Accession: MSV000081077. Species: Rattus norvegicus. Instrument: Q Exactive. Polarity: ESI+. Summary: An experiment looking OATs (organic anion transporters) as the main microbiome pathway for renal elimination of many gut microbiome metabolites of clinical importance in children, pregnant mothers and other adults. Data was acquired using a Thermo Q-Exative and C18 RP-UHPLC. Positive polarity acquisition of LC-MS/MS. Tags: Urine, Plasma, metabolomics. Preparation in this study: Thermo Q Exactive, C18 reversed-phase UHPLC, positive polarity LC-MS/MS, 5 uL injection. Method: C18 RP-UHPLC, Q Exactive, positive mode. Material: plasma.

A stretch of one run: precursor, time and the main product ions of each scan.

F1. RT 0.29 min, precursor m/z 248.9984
80.9481 999, 82.9451 352, 90.9767 63, 134.0326 74, 191.0404 113, 191.0766 24

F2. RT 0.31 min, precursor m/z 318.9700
80.9481 655, 138.9066 250, 191.0405 35, 203.0527 999, 204.0561 81

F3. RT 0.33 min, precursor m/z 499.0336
80.9482 257, 138.9065 174, 148.1297 39, 203.0527 999, 204.0562 46, 233.1055 33, 318.9305 41, 324.0127 37, 416.0424 37, 477.3551 44

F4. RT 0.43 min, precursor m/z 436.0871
139.8237 58, 143.0316 395, 196.0943 999, 316.1367 645, 317.1378 52

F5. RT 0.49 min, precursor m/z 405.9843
120.0810 427, 142.9387 999, 164.9200 79, 166.0864 415, 188.0690 70

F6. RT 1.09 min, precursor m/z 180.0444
56.9653 293, 97.9915 215, 98.9841 97, 99.0551 27, 105.0336 999, 106.0367 65, 111.9684 26, 113.9637 37, 116.0020 111, 128.9510 31, 137.0822 67, 139.9818 63, 140.0683 178, 140.0800 50

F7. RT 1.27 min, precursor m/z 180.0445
56.9653 415, 95.0603 31, 97.9913 192, 98.9843 127, 105.0336 999, 106.0369 71, 111.0918 30, 111.9684 32, 113.0706 34, 113.9637 38, 116.0018 116, 137.0821 121, 140.0683 193, 140.0816 77

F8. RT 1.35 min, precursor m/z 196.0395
72.9375 86, 83.0603 20, 89.0598 42, 90.9479 23, 105.0336 196, 113.9638 999, 130.9817 26, 131.9742 422, 138.0662 118, 144.9971 35, 154.9903 137, 172.9925 81

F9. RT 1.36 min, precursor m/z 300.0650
192.0334 310, 210.0439 487, 236.0225 737, 237.0268 81, 245.0285 250, 254.0335 999, 259.0387 148, 286.2606 70

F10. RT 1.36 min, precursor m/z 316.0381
101.9636 53, 105.0336 583, 182.9735 48, 188.0684 58, 208.0057 374, 209.0078 55, 209.9850 341, 210.9875 48, 216.1230 143, 221.9848 186, 227.9954 230, 230.0295 49, 231.0216 999, 232.0250 144

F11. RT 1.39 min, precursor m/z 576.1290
105.0336 272, 180.0656 114, 192.0332 337, 210.0439 658, 228.0540 111, 236.0233 660, 254.0336 792, 255.0372 75, 259.0394 97, 327.1018 334, 397.0710 999, 398.0745 217, 415.0815 350, 438.0991 118

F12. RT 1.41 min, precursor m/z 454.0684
105.0336 126, 118.0652 539, 119.0689 23, 208.0058 264, 209.0089 45, 209.9854 22, 268.0424 92, 325.0634 999, 326.0663 227, 341.0585 20, 343.0745 233, 344.0764 42, 413.0425 57

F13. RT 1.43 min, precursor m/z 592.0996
105.0334 191, 118.0650 433, 208.0057 192, 232.9852 113, 310.0389 110, 323.0475 43, 325.0632 999, 326.0655 148, 328.0496 220, 329.0538 39, 340.0476 37, 341.0555 47, 343.0743 168, 413.0441 137

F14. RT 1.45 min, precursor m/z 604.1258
68.8923 23, 168.8801 28, 195.1302 30, 224.0295 999, 225.0325 126, 308.7039 32, 425.0711 272, 426.0748 35, 565.6711 30

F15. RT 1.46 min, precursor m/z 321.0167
105.0335 999, 106.0369 131, 162.0552 38, 192.0113 25, 206.9982 21, 208.0055 37, 221.9860 21, 233.9850 41, 234.9923 26, 236.0014 30, 251.9962 80, 275.0092 20, 279.9896 174

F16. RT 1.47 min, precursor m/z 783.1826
151.1671 26, 182.9192 26, 202.0472 145, 224.0295 999, 225.0325 47, 283.8199 32, 288.9293 29, 336.6946 29, 394.6889 36, 425.0698 413, 426.0742 59, 483.5127 33, 699.6012 31

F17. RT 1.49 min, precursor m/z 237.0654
56.9654 37, 83.0605 43, 105.0336 45, 113.9861 62, 131.9970 137, 133.0647 161, 150.0075 999, 155.0120 58, 161.0598 46, 168.0181 405, 173.0234 601, 191.0338 215, 195.0872 209, 196.0385 149

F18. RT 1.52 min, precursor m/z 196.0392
72.9373 118, 83.0605 22, 89.0598 114, 105.0336 292, 113.9637 999, 114.9656 20, 131.9742 406, 138.0666 32, 144.9976 33, 154.9903 156, 172.9924 27

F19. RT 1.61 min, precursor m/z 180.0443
56.9653 409, 97.9913 240, 98.9842 126, 105.0335 999, 106.0369 49, 113.9637 46, 116.0020 123, 128.9504 23, 138.1017 47, 139.9813 83, 140.0681 194, 140.0801 31, 146.9611 28

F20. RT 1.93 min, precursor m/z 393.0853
92.0640 84, 114.9899 81, 149.0235 109, 247.0002 168, 285.0517 107, 307.3216 94, 309.0765 90, 329.0442 211, 352.0601 999, 353.0614 171

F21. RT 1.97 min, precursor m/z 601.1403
76.9493 30, 124.0867 50, 156.0105 47, 192.1474 42, 204.0435 177, 279.0905 892, 323.0552 999, 324.0573 186, 386.1173 34

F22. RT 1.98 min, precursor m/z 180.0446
56.9653 762, 74.0965 28, 97.9914 502, 98.9842 288, 99.0920 33, 105.0336 999, 106.0369 49, 113.9638 44, 116.0018 224, 128.9507 39, 139.0179 86, 139.9826 121, 140.0681 419, 146.9613 33

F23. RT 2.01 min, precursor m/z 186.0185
64.0163 135, 84.9598 999, 102.9701 80, 104.0456 618, 121.0227 108, 121.9660 67, 125.9860 99, 128.0711 66, 129.0300 68, 143.9970 146, 146.0602 132, 156.8132 59, 170.0428 57

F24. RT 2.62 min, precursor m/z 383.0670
116.9921 44, 167.0444 193, 184.0013 42, 195.0337 41, 213.0439 181, 246.9996 46, 277.0046 365, 295.0148 195, 300.0204 193, 318.0300 46, 319.0252 42, 323.0389 56, 342.0457 70, 343.0765 999

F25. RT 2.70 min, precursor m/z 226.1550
84.9599 354, 90.9766 71, 98.9866 41, 125.9864 93, 135.0079 46, 143.9968 124, 144.9919 296, 156.0768 999, 157.0804 73, 163.0026 599, 167.0128 74, 181.0131 74, 186.0186 320, 226.1552 107

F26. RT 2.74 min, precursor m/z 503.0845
144.9810 111, 158.9965 212, 299.0581 999, 300.0623 265, 317.0695 449, 324.0853 267, 325.0889 121, 326.0849 868, 340.0853 225, 369.0642 127, 457.0807 771, 458.0824 122, 463.0972 637, 498.1074 284

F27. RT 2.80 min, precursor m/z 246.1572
83.0603 20, 124.0869 61, 163.0028 22, 178.1201 175, 186.0186 26, 205.1311 999, 206.1345 134, 246.1576 27

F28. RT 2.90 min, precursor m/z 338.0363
91.0543 236, 169.0061 90, 174.0138 54, 296.0899 199, 297.0932 21, 298.0477 999

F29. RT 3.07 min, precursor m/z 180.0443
56.9653 999, 74.0966 30, 97.9914 610, 98.9842 372, 105.0335 388, 113.9633 33, 116.0018 194, 116.9718 34, 120.0149 35, 128.9503 26, 139.0179 258, 140.0682 410, 149.0602 82, 169.9774 34

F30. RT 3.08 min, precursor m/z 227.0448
84.9598 642, 90.9767 187, 98.9866 205, 125.9864 157, 128.9507 561, 144.9918 464, 146.9610 263, 163.0027 999, 163.9404 965, 169.9774 223, 181.9505 455, 186.0188 801, 186.9563 777, 204.9666 257
